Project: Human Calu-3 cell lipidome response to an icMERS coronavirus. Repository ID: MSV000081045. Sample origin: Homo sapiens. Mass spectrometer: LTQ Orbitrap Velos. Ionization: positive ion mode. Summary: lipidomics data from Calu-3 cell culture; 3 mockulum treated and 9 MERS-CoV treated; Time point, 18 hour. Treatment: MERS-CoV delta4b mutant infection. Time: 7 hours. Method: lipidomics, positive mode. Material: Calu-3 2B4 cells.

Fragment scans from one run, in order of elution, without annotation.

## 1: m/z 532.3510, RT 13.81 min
532.351 [6]
487.295 [33]
431.233 [88]
375.171 [100]

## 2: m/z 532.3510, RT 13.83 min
487.309 [100]
431.292 [26]

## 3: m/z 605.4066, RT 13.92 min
547.391 [100]
546.427 [18]
509.344 [5]
265.300 [7]

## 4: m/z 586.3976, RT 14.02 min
570.191 [5]
569.343 [100]
568.276 [22]
551.453 [8]
550.670 [12]
543.349 [7]
531.189 [6]
530.268 [7]
528.395 [5]
526.333 [30]
512.292 [6]
502.252 [6]
501.337 [8]
487.463 [29]
415.298 [7]
392.295 [11]
387.394 [12]
195.020 [17]

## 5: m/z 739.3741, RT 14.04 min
722.255 [69]
721.449 [92]
704.445 [64]
703.332 [40]
696.144 [23]
695.085 [51]
679.475 [18]
665.583 [22]
654.404 [24]
649.995 [39]
643.977 [32]
641.562 [88]
598.340 [18]
545.444 [54]
531.343 [100]
441.751 [17]
440.354 [23]
253.138 [22]

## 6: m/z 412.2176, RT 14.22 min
412.219 [78]
369.213 [5]
356.157 [78]
355.149 [100]
313.151 [21]

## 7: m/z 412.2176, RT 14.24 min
369.196 [13]
356.147 [100]
355.168 [32]
313.121 [9]

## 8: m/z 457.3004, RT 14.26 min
439.280 [20]
399.271 [100]

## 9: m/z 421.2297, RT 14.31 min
412.844 [10]
404.263 [7]
403.254 [63]
402.394 [4]
385.344 [10]
376.254 [41]
375.283 [12]
363.383 [9]
361.220 [17]
349.210 [4]
339.065 [5]
322.184 [12]
321.142 [100]
203.018 [8]
148.952 [4]
146.976 [10]

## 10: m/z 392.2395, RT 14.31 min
392.244 [45]
374.242 [6]
308.186 [100]
307.184 [75]
306.180 [27]

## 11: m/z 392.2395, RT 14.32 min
374.288 [100]
309.159 [11]
308.197 [92]
307.205 [82]
306.195 [24]
290.204 [20]
289.185 [8]

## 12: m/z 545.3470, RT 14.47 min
528.396 [100]
527.375 [92]
511.350 [13]
510.190 [12]
509.310 [14]
500.866 [16]
489.237 [12]
487.400 [39]
485.284 [25]
484.125 [21]
464.151 [12]
460.883 [14]
460.125 [15]
447.368 [18]
443.849 [12]
266.135 [13]
208.000 [17]
170.052 [14]

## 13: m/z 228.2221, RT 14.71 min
211.150 [100]
210.189 [12]
193.153 [41]
192.129 [6]
191.222 [7]

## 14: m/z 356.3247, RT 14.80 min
339.326 [38]
338.155 [20]
321.198 [5]
320.245 [100]
318.237 [4]
314.161 [4]
313.091 [18]
300.190 [7]
299.209 [8]
298.296 [6]
296.138 [6]
288.106 [6]
271.225 [26]
227.029 [28]

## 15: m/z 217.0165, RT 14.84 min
199.068 [67]
198.179 [5]
189.039 [27]
175.961 [21]
175.122 [46]
174.017 [8]
173.011 [60]
161.168 [12]
157.886 [14]
157.029 [100]
155.027 [43]
149.032 [34]
147.102 [7]
135.084 [6]
121.099 [9]
111.085 [8]

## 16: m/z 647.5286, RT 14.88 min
647.527 [54]
630.512 [4]
629.548 [15]
601.638 [4]
600.541 [38]
536.486 [9]
535.409 [100]
526.525 [11]
509.319 [6]
508.397 [65]
460.496 [5]
396.298 [6]
139.985 [5]

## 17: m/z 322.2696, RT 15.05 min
322.270 [100]
305.247 [1]
207.174 [1]

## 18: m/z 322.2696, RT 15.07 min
305.206 [100]
304.119 [94]
287.289 [15]
286.356 [7]
276.274 [7]
264.999 [7]
264.233 [6]
263.255 [6]
248.044 [6]
238.129 [15]
236.129 [8]
226.242 [6]
224.220 [7]
219.131 [6]
207.218 [8]
198.107 [14]
169.091 [5]
157.030 [6]

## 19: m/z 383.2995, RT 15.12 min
366.289 [9]
365.296 [100]
347.397 [12]
337.325 [9]
327.188 [8]
325.151 [11]
324.320 [13]
323.309 [45]
313.246 [12]
309.266 [25]
295.327 [23]
284.878 [9]
267.245 [15]
261.231 [24]
253.260 [8]
251.278 [19]
247.201 [11]
165.115 [8]

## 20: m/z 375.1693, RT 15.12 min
375.171 [100]
319.108 [100]
263.046 [26]

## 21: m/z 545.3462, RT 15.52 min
528.314 [11]
527.363 [100]
526.336 [37]
487.258 [7]
486.294 [9]
485.276 [20]
463.003 [5]
460.124 [7]
459.406 [5]
422.374 [4]
369.201 [5]
185.002 [17]
183.962 [92]

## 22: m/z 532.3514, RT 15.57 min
487.281 [100]
431.237 [24]

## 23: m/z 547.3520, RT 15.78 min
530.348 [100]
529.249 [11]
505.285 [17]
487.222 [19]

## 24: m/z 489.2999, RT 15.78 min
433.239 [21]
432.237 [5]
415.202 [8]
377.177 [100]
376.174 [62]
375.172 [10]
321.114 [12]
320.111 [13]
319.107 [5]

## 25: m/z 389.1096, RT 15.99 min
372.370 [38]
371.440 [100]
358.304 [11]
353.297 [9]
345.418 [12]
343.240 [12]
333.105 [62]
331.296 [11]
328.980 [11]
327.207 [10]
325.358 [8]
315.179 [10]
313.694 [10]
304.020 [9]
293.201 [9]
287.141 [10]
277.030 [12]
269.279 [13]

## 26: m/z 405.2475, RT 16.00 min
375.250 [56]
321.191 [10]
303.180 [100]
291.193 [21]

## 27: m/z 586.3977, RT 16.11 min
586.394 [47]
569.482 [16]
568.542 [14]
545.333 [14]
544.378 [13]
530.385 [5]
529.373 [5]
527.369 [8]
526.310 [78]
525.310 [6]
487.321 [100]
431.333 [19]

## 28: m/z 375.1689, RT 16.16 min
375.171 [60]
319.108 [100]
263.046 [44]

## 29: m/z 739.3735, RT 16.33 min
722.911 [21]
722.250 [30]
721.371 [53]
709.510 [13]
696.181 [30]
694.782 [26]
679.655 [21]
655.243 [21]
641.698 [44]
636.738 [15]
545.448 [100]
532.374 [15]
531.414 [19]
525.727 [13]
515.428 [13]
488.468 [24]
322.310 [19]
253.144 [37]

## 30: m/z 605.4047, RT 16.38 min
588.510 [4]
587.537 [11]
547.337 [100]
546.580 [14]
545.803 [7]
509.355 [6]
267.130 [8]
265.140 [16]

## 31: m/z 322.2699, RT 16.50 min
305.321 [100]
304.243 [93]
298.982 [5]
295.285 [5]
287.227 [20]
286.268 [13]
281.142 [6]
277.742 [6]
265.140 [9]
263.244 [20]
262.239 [12]
250.186 [6]
245.230 [12]
233.231 [8]
210.156 [5]
194.171 [6]
192.134 [8]
123.081 [5]

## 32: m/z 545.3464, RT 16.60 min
527.329 [9]
185.076 [18]
184.073 [100]
105.110 [7]
104.106 [41]

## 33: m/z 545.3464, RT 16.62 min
528.380 [6]
527.405 [80]
487.271 [7]
485.282 [100]
184.022 [16]
167.977 [4]

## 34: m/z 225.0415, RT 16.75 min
211.007 [12]
209.028 [100]
208.168 [7]
207.185 [7]
207.079 [15]
184.888 [19]
182.154 [7]
168.138 [5]
166.956 [17]
165.054 [6]
151.123 [6]
105.033 [10]

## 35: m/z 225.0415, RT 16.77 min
211.008 [10]
209.015 [100]
208.151 [15]
207.139 [92]
197.171 [9]
189.206 [10]
183.916 [5]
183.212 [11]
179.171 [7]
168.200 [6]
167.146 [5]
165.132 [12]
161.132 [4]

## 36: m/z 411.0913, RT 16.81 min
402.785 [21]
396.415 [18]
395.334 [33]
394.355 [20]
393.332 [100]
392.282 [71]
376.284 [10]
375.291 [12]
365.386 [11]
355.275 [33]
354.293 [75]
351.374 [27]
348.320 [8]
339.323 [12]
326.096 [11]
279.129 [9]
256.291 [16]
217.072 [29]

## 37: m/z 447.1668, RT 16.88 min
431.004 [24]
429.481 [15]
428.794 [6]
392.274 [5]
391.115 [100]
389.278 [7]
349.050 [7]
335.161 [100]
307.171 [7]
289.133 [22]
279.098 [22]
271.149 [17]
259.049 [15]
241.123 [5]
223.025 [10]
215.157 [10]
141.109 [11]
85.108 [5]

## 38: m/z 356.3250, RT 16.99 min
356.330 [45]
346.875 [8]
339.321 [49]
338.342 [98]
328.224 [13]
320.274 [100]
314.202 [14]
300.356 [15]
298.227 [11]
296.243 [12]
295.064 [11]
275.039 [13]
272.009 [8]
270.739 [17]
268.179 [71]
244.101 [12]
200.053 [8]
103.108 [10]

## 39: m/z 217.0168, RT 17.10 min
199.077 [64]
189.140 [34]
175.972 [48]
175.121 [73]
173.055 [62]
161.151 [100]
157.084 [98]
155.069 [82]
147.118 [83]
135.028 [83]
133.023 [55]
128.992 [25]
121.093 [54]
119.066 [28]
109.052 [17]
107.091 [10]
93.047 [21]
57.052 [14]

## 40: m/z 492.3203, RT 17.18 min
483.985 [13]
475.253 [100]
474.389 [19]
392.796 [6]
380.302 [11]

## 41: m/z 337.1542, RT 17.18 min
337.155 [100]
319.264 [3]
284.969 [2]
264.316 [2]
264.090 [2]
245.085 [2]
149.132 [2]
109.101 [3]

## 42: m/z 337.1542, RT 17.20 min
319.273 [100]
309.245 [7]
301.278 [10]
279.241 [11]
277.231 [10]
263.289 [7]

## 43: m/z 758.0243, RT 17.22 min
741.573 [27]
740.659 [95]
739.602 [25]
714.758 [22]
700.430 [27]
699.764 [28]
698.547 [27]
686.596 [20]
676.361 [42]
673.462 [29]
503.287 [33]
453.380 [19]
445.251 [19]
429.176 [63]
371.190 [18]
340.190 [100]
281.042 [71]
184.087 [89]

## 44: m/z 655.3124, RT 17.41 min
655.313 [35]
599.251 [100]
543.189 [93]
487.126 [10]
369.181 [40]
313.119 [22]
283.108 [8]
181.025 [7]

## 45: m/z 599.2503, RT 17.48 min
599.251 [35]
543.189 [100]
487.126 [17]
369.181 [18]
313.119 [47]
283.108 [9]
184.073 [27]
181.026 [5]

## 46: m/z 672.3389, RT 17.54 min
655.611 [100]
654.656 [22]
651.078 [8]
642.251 [9]
636.565 [10]
629.354 [6]
617.263 [98]
613.224 [9]
612.304 [9]
611.514 [16]
609.702 [11]
590.308 [8]
588.291 [5]
587.106 [24]
561.158 [8]
540.237 [6]
480.988 [6]
329.349 [6]

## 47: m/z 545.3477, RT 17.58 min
528.420 [94]
527.494 [100]
526.850 [36]
524.536 [20]
510.463 [25]
509.539 [32]
502.291 [20]
488.224 [37]
487.125 [51]
486.251 [26]
485.378 [59]
482.551 [26]
460.386 [29]
459.415 [39]
451.333 [31]
441.391 [22]
271.261 [18]
146.012 [21]

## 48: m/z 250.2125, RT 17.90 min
233.145 [100]
232.169 [72]
215.096 [11]
214.036 [13]
208.014 [13]
205.255 [16]
204.165 [13]
194.128 [42]
190.134 [11]
179.130 [17]
176.199 [14]
166.063 [10]
165.053 [14]
162.053 [19]
152.166 [12]
147.997 [15]
138.064 [31]
123.110 [11]

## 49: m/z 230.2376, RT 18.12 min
230.237 [100]
230.199 [1]
230.182 [2]
230.140 [11]
230.105 [1]
230.096 [1]
230.085 [1]
229.235 [29]

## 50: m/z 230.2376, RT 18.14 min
226.016 [7]
213.099 [100]
212.174 [41]
210.098 [29]
202.174 [39]
188.143 [60]
172.072 [5]
170.145 [100]
161.059 [11]
156.197 [5]
155.064 [5]
116.087 [7]
109.071 [9]
58.003 [11]

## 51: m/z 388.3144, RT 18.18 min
371.279 [100]
370.343 [31]
343.221 [7]
333.097 [9]
332.101 [13]
330.137 [4]
329.059 [7]
328.149 [4]
324.398 [5]
300.364 [4]
128.840 [4]

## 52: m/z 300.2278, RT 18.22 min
300.231 [100]
283.241 [14]
282.244 [90]
281.074 [4]
264.036 [4]
246.215 [5]
240.113 [5]
228.223 [23]
227.205 [22]

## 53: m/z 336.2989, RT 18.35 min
319.367 [28]
318.265 [100]
295.271 [10]
294.296 [12]
291.335 [9]
290.282 [6]
281.297 [5]
280.229 [17]
277.222 [6]
276.184 [6]
263.178 [7]
249.011 [5]
246.180 [5]
240.222 [5]
233.211 [5]
226.115 [9]
196.157 [7]
164.040 [8]

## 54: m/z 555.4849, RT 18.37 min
546.908 [13]
539.441 [31]
538.482 [40]
537.405 [24]
519.302 [5]
511.022 [4]
498.419 [7]
497.489 [8]
496.511 [6]
495.320 [15]
470.379 [6]
450.515 [5]
415.369 [78]
328.182 [25]
278.211 [100]
261.190 [33]
243.170 [22]
177.117 [6]

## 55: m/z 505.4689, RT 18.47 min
490.052 [16]
489.288 [100]
488.323 [58]
471.121 [11]
470.104 [20]
450.314 [27]
449.244 [12]
448.401 [29]
447.430 [17]
446.310 [26]
424.249 [20]
421.123 [12]
419.424 [14]
393.358 [69]
365.372 [45]
279.188 [45]
278.197 [36]
261.227 [13]

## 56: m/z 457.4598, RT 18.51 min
230.179 [56]
229.205 [100]
228.204 [53]

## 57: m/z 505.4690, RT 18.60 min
489.201 [8]
488.361 [100]
487.499 [62]
473.505 [5]
469.521 [5]
463.389 [4]
461.234 [4]
446.484 [7]
444.843 [6]
423.391 [8]
420.167 [8]
364.383 [30]
278.292 [81]
261.216 [16]
243.269 [11]

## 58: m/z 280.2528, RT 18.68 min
263.201 [100]
262.209 [25]
245.189 [39]
244.179 [11]
179.120 [4]

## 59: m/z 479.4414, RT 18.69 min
431.897 [11]
423.066 [11]
422.156 [28]
420.257 [100]
419.254 [43]
409.337 [11]
393.951 [11]
367.130 [18]
343.418 [11]
318.162 [35]
281.102 [10]
211.164 [13]
192.054 [11]
163.014 [14]
132.845 [11]
128.954 [19]
125.089 [12]
123.115 [10]

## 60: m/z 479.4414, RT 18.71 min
462.384 [26]
461.488 [71]
443.386 [10]
435.375 [5]
433.448 [7]
422.212 [17]
421.257 [21]
420.290 [89]
419.409 [53]
405.458 [5]
398.355 [6]
367.151 [9]
273.061 [8]
252.176 [100]
251.191 [88]
250.265 [52]
235.133 [5]
228.275 [6]

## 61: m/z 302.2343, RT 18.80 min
285.197 [100]
284.224 [16]
267.275 [26]
218.121 [7]

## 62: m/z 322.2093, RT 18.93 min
306.332 [6]
305.268 [57]
304.288 [100]
287.305 [15]
286.278 [12]
281.250 [6]
279.016 [5]
276.298 [6]
266.231 [10]
265.166 [9]
264.040 [9]
262.225 [14]
252.271 [7]
247.202 [6]
235.164 [5]
210.227 [8]
209.082 [7]
175.109 [6]

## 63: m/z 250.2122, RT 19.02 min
232.243 [100]
231.278 [99]
208.215 [16]
207.081 [16]
193.210 [18]
191.122 [27]
189.159 [22]
164.106 [15]
160.997 [23]
150.107 [20]
148.082 [11]
147.003 [13]
140.981 [12]
135.082 [23]
120.833 [17]
111.084 [11]
108.999 [13]
95.000 [22]

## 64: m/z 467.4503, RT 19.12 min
458.781 [42]
451.354 [58]
450.331 [41]
449.407 [100]
431.339 [20]
421.327 [10]
409.169 [9]
407.190 [28]
405.440 [9]
393.227 [16]
385.163 [16]
335.198 [11]
323.204 [10]
322.157 [7]
240.166 [45]
239.028 [40]
228.174 [20]
205.091 [9]

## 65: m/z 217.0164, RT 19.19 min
200.109 [9]
199.027 [74]
189.213 [18]
188.089 [8]
176.023 [49]
175.126 [31]
173.072 [69]
161.081 [24]
157.993 [15]
156.984 [100]
155.079 [68]
147.083 [20]
135.106 [13]
133.082 [27]
129.012 [14]
121.094 [9]
119.070 [7]
95.037 [7]

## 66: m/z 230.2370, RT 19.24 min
213.099 [100]
212.149 [75]
200.971 [5]
194.120 [4]
192.164 [7]
188.088 [34]
187.101 [4]
184.047 [12]
173.107 [8]
169.987 [54]
160.116 [5]
156.030 [20]
154.059 [11]
151.078 [11]
104.133 [11]
88.054 [34]
57.925 [11]

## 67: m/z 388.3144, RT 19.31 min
388.318 [100]
340.169 [15]
300.228 [45]
267.270 [10]
257.190 [9]
133.086 [15]
129.932 [10]
111.921 [33]
111.871 [9]

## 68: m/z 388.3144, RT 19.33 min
374.285 [9]
372.162 [8]
371.268 [100]
370.328 [91]
360.163 [15]
346.175 [14]
344.333 [7]
343.232 [9]
331.075 [10]
329.148 [9]
328.183 [14]
317.230 [10]
303.012 [13]
273.209 [14]
268.321 [7]
254.232 [15]
235.227 [17]
196.110 [7]

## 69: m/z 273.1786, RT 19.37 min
256.239 [31]
255.261 [100]
231.236 [42]
227.216 [12]
217.124 [45]
215.130 [16]
213.135 [30]
203.164 [21]
199.095 [18]
189.205 [39]
177.035 [14]
175.123 [17]
163.105 [13]
161.071 [14]
159.043 [11]
151.118 [21]
149.156 [27]
135.130 [32]

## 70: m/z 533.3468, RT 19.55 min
525.455 [24]
524.796 [46]
516.470 [40]
515.458 [100]
514.568 [20]
489.578 [18]
488.416 [29]
487.164 [41]
475.389 [22]
474.574 [13]
473.462 [37]
459.402 [20]
451.245 [14]
445.535 [17]
392.380 [61]
339.344 [13]
335.354 [11]
295.910 [11]

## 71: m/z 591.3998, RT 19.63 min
574.453 [11]
573.527 [10]
533.331 [100]
531.487 [5]

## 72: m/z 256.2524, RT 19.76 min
239.196 [36]
238.191 [100]
237.225 [4]
221.165 [18]
220.181 [56]
219.202 [4]
164.108 [4]
150.055 [4]

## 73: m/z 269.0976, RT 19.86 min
252.185 [5]
251.233 [100]
237.239 [4]
233.162 [34]
227.155 [8]
223.180 [5]
211.108 [5]
209.045 [7]
171.105 [4]
167.173 [5]
155.090 [5]
137.044 [4]
127.123 [6]
123.015 [14]
109.015 [4]

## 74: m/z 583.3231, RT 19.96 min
565.391 [100]
341.352 [43]
330.173 [5]
